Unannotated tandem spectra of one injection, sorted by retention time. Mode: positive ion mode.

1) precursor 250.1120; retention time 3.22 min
m/z 91.056  10000, 107.050  5288, 135.043  4783, 135.053  2566, 106.069  2128, 204.140  1841, 82.067  1226, 158.121  1125, 168.064  1007, 79.053  918, 232.136  876, 135.107  815, 168.112  800, 125.009  726, 132.042  711, 151.055  711, 204.150  706, 162.123  667, 190.128  637, 214.998  637, 186.132  622, 122.062  607, 188.075  592, 108.081  548, 118.137  548, 192.990  533, 152.071  518, 136.083  504, 214.019  504, 104.055  489, 166.107  489, 188.109  489, 92.059  429, 130.063  429, 198.098  429.

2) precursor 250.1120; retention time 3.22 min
m/z 91.052  10000, 91.059  8804, 135.045  5386, 158.117  2988, 107.054  2903, 79.054  2869, 150.053  2681, 98.097  2433, 186.133  2419, 168.064  1989, 98.091  1945, 190.086  1650, 161.094  1626, 107.064  1602, 111.061  1578, 122.062  1554, 232.177  1506, 235.074  1506, 192.151  1459, 141.075  1362, 168.074  1342, 84.085  1292, 150.063  1220, 144.088  1219, 147.007  1172, 174.041  1172, 108.088  1124, 232.132  1100, 204.136  1004, 107.045  933, 135.054  933, 105.067  884, 117.068  884, 151.038  884, 166.088  846, 151.076  837.

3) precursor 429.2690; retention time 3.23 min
m/z 375.264  10000, 411.286  6992, 376.267  3257, 393.271  3167, 358.242  2791, 412.289  2043, 394.276  2020, 349.141  1641, 339.252  1597, 282.108  1395, 376.250  1348, 325.190  1338, 384.320  1251, 337.182  1208, 201.089  1180, 269.152  1136, 183.128  978, 359.241  950, 137.044  935, 241.173  892, 357.258  806, 259.172  804, 285.061  779, 269.167  777, 237.114  762, 72.080  714, 125.105  676, 218.134  676, 287.162  676, 131.073  662, 386.184  662, 394.063  662, 126.090  648, 127.079  648, 284.156  633, 116.109  604.

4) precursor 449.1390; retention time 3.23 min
m/z 273.131  10000, 296.161  1793, 352.052  759, 296.150  740, 195.104  730, 230.129  730, 432.111  692, 254.122  686, 128.047  657, 413.325  642, 274.201  598, 210.156  569, 418.095  569, 218.125  555, 282.158  555, 409.105  555, 123.063  540, 257.045  540, 333.151  540, 377.277  540, 169.113  496, 350.173  482, 243.100  453, 257.023  438, 263.146  438, 391.115  438, 174.159  423, 344.152  423, 144.041  409, 175.154  409, 207.111  409, 403.068  409.

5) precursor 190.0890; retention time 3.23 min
m/z 162.092  10000, 146.098  7316, 148.113  5140, 147.110  3852, 148.106  3219, 120.080  3044, 148.123  2701, 120.087  2582, 147.100  2397, 133.033  2227, 107.048  2153, 132.086  2153, 91.057  1984, 144.078  1810, 107.055  1786, 146.106  1722, 92.048  1663, 135.104  1663, 144.048  1614, 188.107  1542, 134.085  1493, 115.053  1424, 96.014  1297, 119.094  1174, 149.108  1125, 119.041  1028, 163.095  1003, 90.041  954, 172.047  954, 172.109  954, 175.100  954, 133.085  943, 148.050  905, 105.040  881, 134.015  856, 148.078  759.

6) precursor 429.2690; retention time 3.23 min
m/z 375.263  10000, 411.290  5889, 393.280  5435, 411.272  2500, 412.278  1622, 259.173  1493, 376.279  1453, 412.295  1268, 394.294  1219, 411.305  1179, 287.176  1131, 253.153  1119, 358.230  1102, 72.082  1094, 293.185  920, 358.245  839, 204.105  834, 122.103  821, 201.091  821, 217.117  759, 230.128  746, 242.172  746, 358.257  740, 227.073  734, 269.151  723, 376.258  710, 311.148  684, 357.250  684, 269.161  670, 175.079  659, 253.170  624, 265.183  622, 265.214  622, 129.110  609, 289.184  609, 325.138  597.

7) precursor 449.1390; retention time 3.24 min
m/z 273.137  10000, 273.127  7886, 431.236  1962, 413.302  1711, 296.161  1658, 175.089  1194, 255.118  1034, 192.165  963, 109.065  927, 240.152  909, 361.138  838, 165.051  820, 429.006  820, 255.154  792, 363.056  749, 432.185  749, 182.982  731, 133.080  695, 164.080  695, 406.257  660, 173.107  642, 377.292  624, 144.101  588, 263.111  588, 360.254  588, 361.053  588, 440.671  588, 228.001  570, 432.206  570, 270.055  553, 367.199  535, 432.301  535, 278.209  517, 328.232  517, 359.278  517, 251.108  499.

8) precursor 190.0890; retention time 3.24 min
m/z 148.113  10000, 162.090  3846, 146.096  2718, 120.083  2682, 132.088  2641, 147.106  2567, 77.045  1400, 147.099  1341, 146.091  1240, 77.037  1219, 89.034  1206, 144.045  1134, 119.079  1013, 147.046  953, 144.081  929, 135.050  881, 149.120  836, 107.094  748, 147.114  663, 172.123  627, 133.085  555, 188.106  555, 175.104  543, 134.088  519, 157.083  507, 91.051  495, 107.074  495, 130.071  495, 133.030  483, 150.044  483, 173.113  470, 107.050  458, 127.063  446, 134.072  446, 121.085  434.

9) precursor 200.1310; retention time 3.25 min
m/z 157.087  10000, 127.056  4590, 154.063  3862, 157.095  2556, 155.057  2433, 171.057  2351, 83.084  2261, 182.087  2194, 154.075  2056, 145.073  1969, 106.072  1656, 158.094  1499, 73.942  1011, 94.037  1007, 123.062  1007, 112.109  970, 145.054  963, 117.061  900, 159.122  895, 153.063  828, 182.072  828, 158.039  806, 73.947  799, 185.119  761, 145.106  694, 130.083  671, 167.074  671, 155.066  652, 140.963  649, 183.082  649, 100.978  559, 171.102  559, 71.044  537, 166.068  537, 117.068  533, 182.101  515.

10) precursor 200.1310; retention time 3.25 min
m/z 157.089  10000, 127.054  7032, 154.073  4642, 155.074  3758, 157.098  3652, 158.096  3301, 182.086  2914, 154.065  2585, 123.950  2168, 155.060  2047, 84.046  1783, 182.092  1631, 182.078  1599, 83.086  1301, 75.021  1132, 128.053  1060, 156.086  970, 105.072  915, 145.057  891, 156.079  886, 157.051  867, 81.074  843, 131.070  795, 117.936  771, 116.930  699, 142.070  699, 103.050  675, 130.038  626, 167.074  602, 75.939  578, 117.014  578, 131.014  578, 145.104  554, 68.985  530, 77.036  530, 130.066  530.

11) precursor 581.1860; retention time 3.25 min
m/z 405.176  10000, 406.183  1075, 112.119  446.

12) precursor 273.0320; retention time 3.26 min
m/z 228.043  10000, 202.062  9766, 229.046  1140, 148.041  681, 143.046  568, 213.100  447.

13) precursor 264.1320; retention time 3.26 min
m/z 123.056  10000, 218.116  2388, 122.062  2247, 108.046  2209, 124.993  2104, 166.051  1937, 157.075  1732, 124.036  1676, 165.030  1638, 149.067  1545, 183.041  1453, 135.046  1322, 133.075  1266, 190.121  1248, 121.092  1173, 147.047  1155, 160.115  1139, 130.064  1136, 136.082  1080, 165.064  1080, 246.157  1024, 127.072  987, 206.120  950, 108.041  945, 247.155  931, 153.070  894, 149.089  875, 158.088  819, 135.054  792, 100.117  782, 204.141  782, 131.054  764, 176.114  764, 92.051  745, 95.089  745, 136.039  726.

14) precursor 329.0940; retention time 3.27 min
m/z 248.095  10000, 204.984  9785, 300.198  7123, 205.984  4532, 265.128  4317, 248.083  4123, 154.102  3742, 123.049  3669, 191.085  3669, 116.111  3597, 206.984  3597, 240.159  3597, 131.093  3454, 110.983  3309, 180.144  3309, 214.150  3309, 218.988  3237, 109.072  3167, 152.031  3167, 252.063  3022, 265.112  3022, 109.029  2879, 86.096  2806, 133.073  2734, 195.035  2734, 127.077  2661, 136.074  2661, 146.068  2661, 249.120  2591, 128.039  2535, 284.119  2519, 117.054  2375, 247.078  2375, 112.092  2302, 258.102  2302, 161.997  2230.

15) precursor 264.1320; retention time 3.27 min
m/z 123.056  10000, 124.039  5654, 108.043  4788, 122.061  3306, 123.064  2949, 132.082  2786, 83.088  2727, 148.073  2467, 165.068  2449, 91.056  2438, 133.053  2408, 203.158  2292, 166.093  2256, 135.045  2147, 166.050  2147, 149.086  2118, 136.042  2090, 136.076  2061, 147.065  1741, 176.122  1741, 189.083  1741, 95.063  1683, 148.044  1654, 228.126  1654, 218.123  1625, 165.028  1567, 249.126  1479, 137.075  1469, 150.030  1364, 218.109  1334, 124.063  1306, 182.085  1306, 122.067  1300, 121.077  1277, 135.052  1277, 148.085  1248.

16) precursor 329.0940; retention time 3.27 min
m/z 204.977  10000, 205.989  9811, 204.988  9758, 248.095  7474, 197.139  7273, 112.113  6409, 300.192  5385, 98.071  5140, 201.114  5004, 265.120  4690, 195.042  4403, 126.055  4339, 201.065  4339, 151.082  4139, 152.034  4139, 215.084  4139, 154.083  3737, 164.117  3471, 176.087  3471, 293.189  3270, 294.184  3270, 188.080  3204, 100.110  3136, 220.147  3136, 227.117  3070, 230.081  3070, 231.134  3004, 146.089  2936, 199.039  2936, 224.205  2936, 212.122  2870, 228.095  2804, 216.080  2779, 198.082  2736, 204.062  2736, 276.214  2736.

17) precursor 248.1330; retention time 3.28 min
m/z 166.086  10000, 135.105  5854, 134.097  4839, 163.100  4509, 146.097  1600, 120.083  785, 93.059  751, 148.073  701, 107.072  480, 161.124  474, 92.055  419, 164.106  414.

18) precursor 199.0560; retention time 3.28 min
m/z 181.076  10000, 154.066  9316, 127.054  1295, 182.078  886, 155.067  632, 128.057  565.

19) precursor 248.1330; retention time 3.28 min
m/z 166.086  10000, 135.103  5610, 134.097  5127, 163.101  4705, 146.094  959, 146.103  901, 92.050  770, 107.074  766, 167.092  629, 167.085  570, 148.083  534, 136.112  525, 148.072  481, 118.069  430.

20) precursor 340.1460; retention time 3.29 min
m/z 149.023  10000, 174.150  9385, 156.140  4583, 98.100  1882, 98.093  1129, 207.062  855, 175.154  673, 150.027  616, 116.106  569, 114.094  543, 207.072  540, 340.142  461, 114.088  445.

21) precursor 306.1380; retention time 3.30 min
m/z 224.093  10000, 160.079  2524, 177.058  1953, 178.090  1696, 206.083  1602, 225.095  1157, 162.098  865, 206.069  825, 161.056  820, 177.069  699, 178.079  584, 106.070  560, 161.063  529, 188.074  517, 131.973  432, 133.077  413, 92.056  401.

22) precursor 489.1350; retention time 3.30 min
m/z 313.128  10000, 185.043  5469, 315.135  3799, 361.073  3477, 445.189  2546, 445.167  1292, 199.104  1182, 314.129  1166, 133.091  704, 326.121  637, 448.118  583, 243.134  569, 445.149  556, 362.078  441, 167.031  416, 406.246  414.

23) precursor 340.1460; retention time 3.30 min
m/z 149.024  10000, 174.149  9233, 156.138  3604, 98.098  2097, 207.065  1542, 114.092  673, 175.151  627, 116.109  580.

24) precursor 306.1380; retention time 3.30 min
m/z 224.092  10000, 178.089  2292, 206.082  1072, 160.079  914, 104.029  901, 177.050  767, 177.065  747, 101.067  696, 161.061  646, 225.091  618, 207.081  532, 145.032  497, 175.966  468, 135.036  440, 188.077  410, 215.108  405.

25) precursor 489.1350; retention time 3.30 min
m/z 313.128  10000, 445.179  4958, 185.042  4780, 361.072  2202, 315.142  1688, 314.129  1298, 315.127  816, 269.131  809, 319.093  734, 443.184  512, 489.129  507, 471.213  460, 199.022  417, 364.107  407, 325.118  402.

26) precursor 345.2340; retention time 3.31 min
m/z 187.109  10000, 292.227  5283, 72.080  4517, 142.087  4211, 127.090  4070, 178.962  3372, 175.144  3313, 219.989  2913, 310.240  2430, 274.213  2419, 114.091  2369, 109.102  2126, 112.114  2025, 329.260  2004, 187.120  1869, 246.162  1742, 187.098  1688, 98.098  1660, 191.982  1582, 144.104  1580, 178.973  1562, 159.117  1519, 244.134  1519, 263.964  1458, 129.058  1438, 130.055  1438, 95.088  1417, 183.157  1417, 201.123  1409, 264.094  1409, 68.053  1398, 201.115  1366, 131.087  1356, 86.098  1316, 150.968  1296, 87.049  1215.

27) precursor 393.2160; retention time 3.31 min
m/z 393.212  10000, 280.095  1456, 151.045  1009, 204.009  910, 313.026  839, 120.079  781, 204.992  769, 332.164  709, 283.082  696, 165.090  679, 293.151  679, 329.214  679, 377.221  649, 164.047  639, 300.123  629, 173.059  599, 247.061  587, 206.158  579, 70.063  559, 148.121  500, 149.022  490, 357.021  490, 306.066  480, 331.194  480, 167.035  470, 222.061  470, 260.127  470, 81.076  450, 376.139  450, 224.151  430, 130.088  420, 204.023  420, 216.092  420, 235.077  420, 358.207  420, 366.106  410.

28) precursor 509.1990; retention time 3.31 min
m/z 185.079  10000, 429.169  7266, 185.091  5155, 370.714  3005, 347.128  2933, 450.241  2608, 429.153  2597, 451.217  2536, 392.208  2533, 437.252  2413, 451.232  2374, 129.056  2356, 258.082  2328, 465.700  2328, 408.177  2286, 225.105  2201, 277.114  2201, 438.180  2201, 491.169  2160, 347.116  2147, 329.125  2117, 186.115  2032, 204.108  1989, 315.205  1989, 157.119  1905, 192.175  1821, 342.174  1821, 452.222  1821, 300.161  1810, 492.143  1651, 115.080  1609, 203.049  1609, 315.146  1609, 448.221  1566, 69.034  1525, 405.188  1525.

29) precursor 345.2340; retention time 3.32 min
m/z 187.109  10000, 72.082  6572, 178.965  5757, 292.234  4885, 154.128  3716, 142.087  3474, 310.238  2764, 105.070  2720, 219.995  2603, 201.132  2576, 121.071  2379, 274.216  2322, 127.089  2311, 222.974  2289, 201.123  2211, 164.070  2107, 209.145  2039, 142.095  1941, 156.107  1903, 119.094  1854, 170.087  1768, 161.131  1722, 160.134  1654, 126.087  1631, 282.166  1631, 84.085  1609, 241.065  1495, 342.118  1495, 218.966  1382, 112.079  1337, 219.109  1337, 328.257  1310, 114.095  1268, 242.071  1268, 91.054  1194, 132.069  1178.

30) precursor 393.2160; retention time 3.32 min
m/z 393.211  10000, 280.092  1987, 120.081  1863, 86.098  1522, 376.230  1324, 284.098  1238, 127.080  1060, 216.086  922, 246.130  920, 204.020  886, 233.174  878, 169.087  877, 100.112  875, 300.116  852, 329.184  818, 185.115  795, 122.067  761, 357.020  750, 183.119  727, 369.763  727, 134.063  704, 288.088  704, 293.147  693, 247.055  682, 233.164  663, 311.140  659, 357.150  650, 312.092  648, 296.146  636, 179.115  625, 243.084  613, 295.103  594, 128.077  579, 240.135  568, 281.093  557, 221.046  557.

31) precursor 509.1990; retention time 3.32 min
m/z 185.080  10000, 491.167  5197, 347.127  4411, 277.115  3397, 347.115  2656, 317.124  2368, 491.222  2257, 451.224  2187, 314.273  2144, 104.109  2061, 147.070  1977, 234.178  1895, 184.071  1782, 263.143  1755, 327.138  1755, 448.218  1755, 410.196  1699, 129.061  1610, 178.033  1531, 147.065  1477, 86.097  1337, 311.151  1309, 356.102  1226, 395.265  1226, 424.140  1226, 152.049  1198, 358.180  1170, 391.139  1170, 429.179  1170, 451.212  1170, 230.106  1142, 245.056  1142, 213.063  1114, 278.046  1114, 400.081  1114, 452.221  1114.

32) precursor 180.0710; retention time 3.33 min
m/z 81.072  10000, 79.058  4558, 109.103  4492, 91.055  4275, 93.072  4182, 77.042  2744, 79.053  1925, 67.059  1887, 81.046  1887, 152.061  1593, 65.041  1520, 93.081  1504, 152.051  1471, 67.050  1372, 135.093  1299, 96.046  1152, 134.098  1152, 154.069  1152, 107.053  1108, 122.091  1078, 165.071  1078, 98.960  980, 95.055  931, 117.067  907, 55.055  833, 139.062  809, 110.089  784, 163.075  735, 110.057  711, 100.037  662, 107.012  662, 140.066  637, 121.051  613, 136.109  613, 165.112  613, 122.978  588.

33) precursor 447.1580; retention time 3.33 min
m/z 385.179  10000, 403.187  3980, 285.141  3694, 393.276  3151, 263.144  2897, 303.140  2739, 70.065  2611, 317.044  2578, 274.132  2444, 239.133  2420, 395.276  2420, 412.259  2260, 212.137  2070, 430.250  1997, 429.296  1974, 403.126  1941, 387.185  1878, 404.207  1847, 269.072  1783, 383.084  1783, 430.163  1783, 407.141  1592, 429.133  1592, 430.198  1560, 304.152  1529, 106.033  1464, 148.076  1433, 320.168  1433, 411.294  1433, 273.096  1426, 291.075  1401, 357.186  1401, 124.057  1369, 271.108  1369, 275.121  1369, 366.185  1369.

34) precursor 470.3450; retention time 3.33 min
m/z 453.345  10000, 357.286  8995, 340.263  8590, 452.359  5533, 453.361  4926, 435.337  4744, 114.092  4662, 322.260  4585, 209.165  4408, 322.247  3682, 227.173  3556, 387.976  3087, 454.348  2874, 340.279  2782, 343.299  2641, 241.153  2621, 100.113  2326, 241.164  2177, 320.199  2095, 213.194  2072, 395.212  2068, 329.139  2040, 210.153  2000, 436.342  1903, 117.139  1792, 274.111  1737, 96.079  1682, 453.149  1682, 326.276  1681, 325.135  1627, 113.123  1462, 225.060  1462, 213.204  1438, 114.101  1433, 239.115  1433, 341.068  1378.

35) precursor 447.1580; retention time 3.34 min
m/z 385.185  10000, 273.088  7253, 403.197  6177, 411.286  5835, 386.187  4759, 274.070  4703, 376.246  4137, 330.120  3966, 306.144  3627, 190.098  3568, 217.806  3568, 199.151  3344, 108.053  3229, 149.094  2890, 174.156  2776, 200.136  2776, 429.186  2776, 232.184  2607, 274.097  2549, 324.145  2518, 158.104  2493, 308.224  2493, 263.151  2436, 273.103  2436, 301.080  2436, 403.213  2436, 116.117  2379, 294.181  2379, 147.049  2266, 172.094  2210, 366.116  2210, 401.178  2210, 212.122  2150, 375.251  2129, 209.135  2096, 318.064  2096.

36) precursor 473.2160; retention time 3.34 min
m/z 177.053  10000, 131.128  6148, 325.104  5424, 409.216  5372, 431.214  5216, 306.168  4766, 240.147  3965, 306.178  3633, 155.093  3495, 291.052  3235, 427.193  3025, 196.151  2869, 338.165  2869, 425.230  2798, 438.280  2660, 153.061  2347, 455.229  2347, 114.100  2243, 328.088  2191, 408.185  2138, 199.155  2034, 425.213  2000, 177.090  1982, 443.252  1982, 313.133  1931, 132.098  1879, 327.091  1879, 347.101  1879, 326.144  1825, 363.141  1825, 427.161  1825, 131.135  1779, 157.116  1773, 295.091  1750, 86.098  1721, 136.062  1721.

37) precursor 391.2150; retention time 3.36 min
m/z 84.083  10000, 287.117  5331, 254.173  4554, 310.216  3346, 245.048  2455, 120.082  2385, 347.167  2349, 129.097  2314, 231.121  2206, 236.173  2095, 69.036  2065, 127.086  1957, 137.074  1957, 116.068  1887, 231.064  1850, 220.137  1831, 217.102  1809, 248.132  1743, 175.162  1708, 125.099  1673, 172.075  1637, 347.119  1637, 236.162  1599, 103.049  1531, 154.089  1494, 190.062  1494, 287.099  1480, 278.133  1424, 148.054  1352, 232.120  1352, 302.003  1352, 238.055  1317, 276.105  1305, 117.076  1245, 339.233  1245, 145.053  1175.

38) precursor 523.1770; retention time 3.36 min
m/z 347.171  10000, 523.182  7856, 434.037  918, 333.179  748, 505.198  646, 348.175  601, 466.136  555, 235.103  510, 337.092  510, 372.203  510, 144.077  487, 293.116  487, 420.054  431, 424.058  419, 264.126  408, 268.112  408.

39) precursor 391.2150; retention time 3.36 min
m/z 217.106  10000, 84.081  9977, 287.119  8430, 244.113  7553, 373.189  6372, 374.262  4813, 147.053  4074, 120.079  3897, 136.083  3704, 346.202  3704, 177.057  3630, 201.133  3556, 236.173  3556, 253.197  3481, 258.149  3481, 209.134  3186, 218.112  3186, 116.071  3037, 287.105  2980, 199.122  2814, 266.132  2814, 336.101  2740, 201.015  2668, 203.082  2593, 120.085  2477, 164.146  2445, 101.073  2370, 227.088  2370, 257.102  2370, 270.102  2370, 356.205  2370, 292.141  2296, 88.038  2222, 207.161  2222, 249.136  2222, 296.113  2222.

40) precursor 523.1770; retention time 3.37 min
m/z 347.168  10000, 348.170  2460, 153.069  2182, 262.133  1300, 326.149  1184, 364.145  1160, 381.121  1137, 506.197  1091, 347.146  1024, 69.039  1021, 136.082  1021, 487.352  998, 177.056  928, 394.195  859, 274.114  835, 263.095  812, 504.240  789, 114.109  766, 245.082  766, 320.206  766, 327.186  766, 357.123  766, 399.250  720, 222.112  696, 258.211  696, 325.137  696, 347.111  696, 375.240  696, 482.217  673, 351.123  650, 166.093  627, 303.109  627, 480.244  627, 139.091  604, 336.110  604, 366.047  604.

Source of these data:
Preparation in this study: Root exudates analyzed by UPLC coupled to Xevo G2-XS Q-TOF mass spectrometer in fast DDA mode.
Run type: pooled QC
Dataset: CoverCrop RootExudates LCMS/MS DDA
